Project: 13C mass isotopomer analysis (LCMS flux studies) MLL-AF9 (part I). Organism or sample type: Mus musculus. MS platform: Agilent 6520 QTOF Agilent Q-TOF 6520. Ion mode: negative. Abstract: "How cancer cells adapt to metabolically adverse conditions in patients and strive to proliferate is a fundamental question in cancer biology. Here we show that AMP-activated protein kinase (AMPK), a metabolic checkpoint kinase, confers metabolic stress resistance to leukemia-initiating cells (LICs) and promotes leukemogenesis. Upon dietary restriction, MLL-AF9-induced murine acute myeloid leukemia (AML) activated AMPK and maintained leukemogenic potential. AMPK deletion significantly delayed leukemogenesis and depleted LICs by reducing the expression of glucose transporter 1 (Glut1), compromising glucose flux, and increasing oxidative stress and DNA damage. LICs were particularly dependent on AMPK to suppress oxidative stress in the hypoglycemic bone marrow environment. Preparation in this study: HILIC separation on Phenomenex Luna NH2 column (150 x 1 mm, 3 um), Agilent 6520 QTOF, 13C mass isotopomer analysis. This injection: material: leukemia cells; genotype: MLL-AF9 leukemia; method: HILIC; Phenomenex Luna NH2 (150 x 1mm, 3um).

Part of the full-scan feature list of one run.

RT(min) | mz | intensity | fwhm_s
7.87 | 261.054 | 1.5e3 | 13
7.87 | 789.533 | 1.5e3 | 18
7.89 | 232.923 | 3.1e3 | 34
7.89 | 687.604 | 2.0e3 | 83
7.89 | 852.593 | 1.4e3 | 12
7.89 | 890.601 | 1.3e3 | 46
7.90 | 808.518 | 4.6e3 | 48
7.90 | 647.465 | 2.7e3 | 65
7.90 | 873.448 | 2.0e3 | 45
7.90 | 720.493 | 1.8e3 | 78
7.90 | 666.597 | 1.5e3 | 40
7.94 | 763.517 | 1.6e3 | 38
7.94 | 674.481 | 1.3e3 | 8
7.95 | 864.562 | 4.7e3 | 69
7.95 | 701.509 | 1.8e3 | 80
7.95 | 581.074 | 1.4e3 | 47
7.95 | 631.505 | 1.4e3 | 19
7.97 | 727.527 | 2.4e3 | 72
7.99 | 783.504 | 5.9e3 | 41
7.99 | 739.534 | 3.4e3 | 8
7.99 | 172.957 | 3.1e3 | 27
7.99 | 227.103 | 1.5e3 | 37
8.00 | 249.030 | 5.3e3 | 19
8.00 | 596.524 | 5.2e3 | 90
8.00 | 852.604 | 1.4e3 | 36
8.00 | 189.037 | 1.3e3 | 6
8.02 | 838.546 | 4.3e3 | 71
8.02 | 661.539 | 3.8e3 | 66
8.02 | 750.548 | 3.2e3 | 101
8.02 | 465.149 | 2.2e3 | 8
8.02 | 502.100 | 2.0e3 | 177
8.02 | 286.912 | 1.3e3 | 21
8.02 | 721.496 | 1.3e3 | 68
8.04 | 208.934 | 3.5e3 | 23
8.04 | 251.104 | 2.9e3 | 30
8.04 | 198.954 | 1.6e3 | 28
8.05 | 345.087 | 2.5e3 | 32
8.05 | 718.457 | 2.5e3 | 40
8.05 | 823.561 | 1.5e3 | 52
8.05 | 248.043 | 1.5e3 | 48
8.07 | 821.554 | 5.3e3 | 79
8.07 | 369.240 | 3.0e3 | 83
8.07 | 812.534 | 2.1e3 | 75
8.07 | 345.091 | 2.1e3 | 14
8.07 | 734.510 | 1.9e3 | 7
8.07 | 312.907 | 1.7e3 | 27
8.07 | 326.034 | 1.7e3 | 45
8.07 | 633.495 | 1.3e3 | 51
8.09 | 847.640 | 3.4e3 | 71
8.09 | 865.562 | 1.4e3 | 75
8.09 | 648.474 | 1.3e3 | 48
8.10 | 320.124 | 4.6e3 | 37
8.10 | 581.071 | 1.6e3 | 9
8.10 | 154.945 | 1.4e3 | 23
8.10 | 703.526 | 1.3e3 | 78
8.14 | 848.648 | 3.4e3 | 117
8.14 | 830.575 | 3.1e3 | 111
8.14 | 675.483 | 3.0e3 | 53
8.14 | 845.569 | 1.7e3 | 17
8.14 | 679.466 | 1.5e3 | 14
8.15 | 828.571 | 5.8e3 | 50
8.15 | 503.096 | 2.7e3 | 107
8.15 | 673.482 | 2.6e3 | 61
8.15 | 274.048 | 1.9e3 | 12
8.15 | 666.594 | 1.4e3 | 99
8.17 | 597.526 | 2.4e3 | 90
8.17 | 801.563 | 2.0e3 | 104
8.17 | 368.245 | 2.0e3 | 63
8.17 | 719.462 | 1.6e3 | 39
8.19 | 258.920 | 3.4e3 | 33
8.19 | 208.934 | 2.8e3 | 8
8.19 | 285.101 | 1.5e3 | 6
8.19 | 330.080 | 1.4e3 | 35
8.19 | 210.931 | 1.4e3 | 10
8.20 | 577.493 | 5.6e3 | 79
8.20 | 889.613 | 5.4e3 | 97
8.20 | 249.031 | 5.0e3 | 8
8.20 | 645.449 | 4.2e3 | 69
8.20 | 660.558 | 3.9e3 | 57
8.20 | 872.577 | 3.2e3 | 56
8.20 | 822.570 | 2.7e3 | 163
8.20 | 671.466 | 2.1e3 | 80
8.20 | 443.234 | 1.9e3 | 35
8.20 | 620.450 | 1.6e3 | 12
8.20 | 395.271 | 1.5e3 | 19
8.20 | 272.979 | 1.5e3 | 30
8.20 | 850.637 | 1.5e3 | 10
8.22 | 173.093 | 1.7e3 | 14
8.22 | 679.475 | 1.6e3 | 18
8.22 | 347.087 | 1.3e3 | 13
8.24 | 270.975 | 5.1e3 | 39
8.24 | 749.535 | 4.4e3 | 77
8.24 | 755.536 | 3.4e3 | 83
8.24 | 675.476 | 2.8e3 | 10
8.24 | 465.148 | 2.3e3 | 13
8.24 | 748.535 | 1.5e3 | 35
8.25 | 702.543 | 1.7e3 | 44
8.25 | 583.512 | 1.7e3 | 58
8.25 | 226.967 | 1.3e3 | 20
8.25 | 580.154 | 1.3e3 | 35
8.27 | 871.570 | 4.5e3 | 72
8.27 | 829.574 | 3.1e3 | 81
8.27 | 734.499 | 3.0e3 | 28
8.27 | 293.034 | 2.7e3 | 18
8.27 | 286.930 | 2.0e3 | 9
8.27 | 503.169 | 1.7e3 | 14
8.27 | 248.041 | 1.4e3 | 8
8.27 | 269.978 | 1.4e3 | 18
8.29 | 873.570 | 5.5e3 | 27
8.29 | 309.081 | 3.6e3 | 38
8.29 | 958.571 | 2.5e3 | 25
8.29 | 932.555 | 2.2e3 | 22
8.29 | 295.040 | 2.2e3 | 13
8.29 | 831.574 | 1.5e3 | 53
8.29 | 406.154 | 1.4e3 | 17
8.29 | 584.517 | 1.3e3 | 34
8.30 | 907.539 | 1.9e3 | 21
8.30 | 633.515 | 1.8e3 | 31
8.30 | 392.117 | 1.7e3 | 14
8.32 | 74.024 | 3.3e3 | 28
8.32 | 198.990 | 2.8e3 | 8
8.32 | 581.145 | 2.6e3 | 17
8.32 | 581.076 | 1.6e3 | 20
8.32 | 850.629 | 1.4e3 | 8
8.34 | 634.521 | 5.7e3 | 32
8.34 | 215.071 | 4.4e3 | 19
8.34 | 582.510 | 2.7e3 | 78
8.35 | 982.570 | 2.9e3 | 24
8.35 | 626.534 | 2.9e3 | 23
8.35 | 295.037 | 1.6e3 | 10
8.37 | 760.505 | 4.4e3 | 42
8.37 | 217.116 | 3.7e3 | 31
8.37 | 536.504 | 1.7e3 | 57
8.37 | 628.541 | 1.3e3 | 27
8.39 | 495.186 | 1.8e3 | 25
8.40 | 148.990 | 4.3e3 | 25
8.40 | 280.979 | 1.5e3 | 24
8.42 | 278.113 | 1.7e3 | 27
8.42 | 627.538 | 1.4e3 | 23
8.42 | 582.147 | 1.3e3 | 35
8.44 | 225.023 | 2.1e3 | 21
8.44 | 852.613 | 2.0e3 | 23
8.44 | 495.190 | 1.4e3 | 15
8.45 | 826.592 | 3.2e3 | 113
8.45 | 796.533 | 2.0e3 | 78
8.47 | 808.537 | 2.0e3 | 15
8.47 | 598.504 | 1.9e3 | 38
8.49 | 186.110 | 2.4e3 | 25
8.50 | 190.053 | 3.3e3 | 18
8.52 | 838.524 | 2.5e3 | 13
8.52 | 442.220 | 2.0e3 | 19
8.54 | 191.054 | 3.7e3 | 23
8.54 | 117.027 | 1.7e3 | 27
8.54 | 89.024 | 1.6e3 | 29
8.54 | 387.067 | 1.4e3 | 20
8.55 | 217.069 | 1.4e3 | 5
8.55 | 288.983 | 1.4e3 | 25
8.55 | 661.551 | 1.3e3 | 23
8.57 | 115.021 | 5.8e3 | 27
8.57 | 650.459 | 3.0e3 | 38
8.57 | 171.038 | 1.6e3 | 6
8.59 | 192.996 | 1.3e3 | 33
8.60 | 581.141 | 2.6e3 | 25
8.60 | 203.097 | 1.4e3 | 23
8.60 | 208.935 | 1.3e3 | 14
8.62 | 807.560 | 1.6e3 | 38
8.62 | 114.024 | 1.5e3 | 14
8.64 | 443.228 | 2.0e3 | 7
8.64 | 677.543 | 1.4e3 | 18
8.64 | 503.169 | 1.4e3 | 5
8.65 | 828.578 | 4.9e3 | 23
8.65 | 599.240 | 1.7e3 | 45
8.65 | 130.050 | 1.5e3 | 14
8.69 | 598.498 | 2.9e3 | 68
8.69 | 244.130 | 1.9e3 | 40
8.69 | 822.573 | 1.8e3 | 8
8.70 | 181.047 | 2.3e3 | 17
8.70 | 289.058 | 1.6e3 | 22
8.70 | 225.085 | 1.4e3 | 29
8.70 | 329.095 | 1.4e3 | 7
8.70 | 444.236 | 1.3e3 | 16
8.72 | 652.457 | 1.6e3 | 39
8.72 | 401.051 | 1.4e3 | 21
8.74 | 465.140 | 2.8e3 | 15
8.74 | 852.609 | 2.0e3 | 73
8.74 | 600.499 | 1.9e3 | 90
8.75 | 748.525 | 1.6e3 | 29
8.77 | 605.291 | 1.5e3 | 35
8.79 | 445.225 | 1.6e3 | 26
8.79 | 365.055 | 1.5e3 | 25
8.79 | 850.624 | 1.4e3 | 6
8.80 | 218.992 | 2.0e3 | 36
8.80 | 581.504 | 1.6e3 | 19
8.80 | 391.285 | 1.3e3 | 17
8.80 | 546.280 | 1.3e3 | 13
8.82 | 205.017 | 5.0e3 | 28
8.82 | 465.151 | 2.5e3 | 8
8.82 | 445.130 | 2.3e3 | 294
8.82 | 737.536 | 1.4e3 | 36
8.82 | 831.570 | 1.4e3 | 8
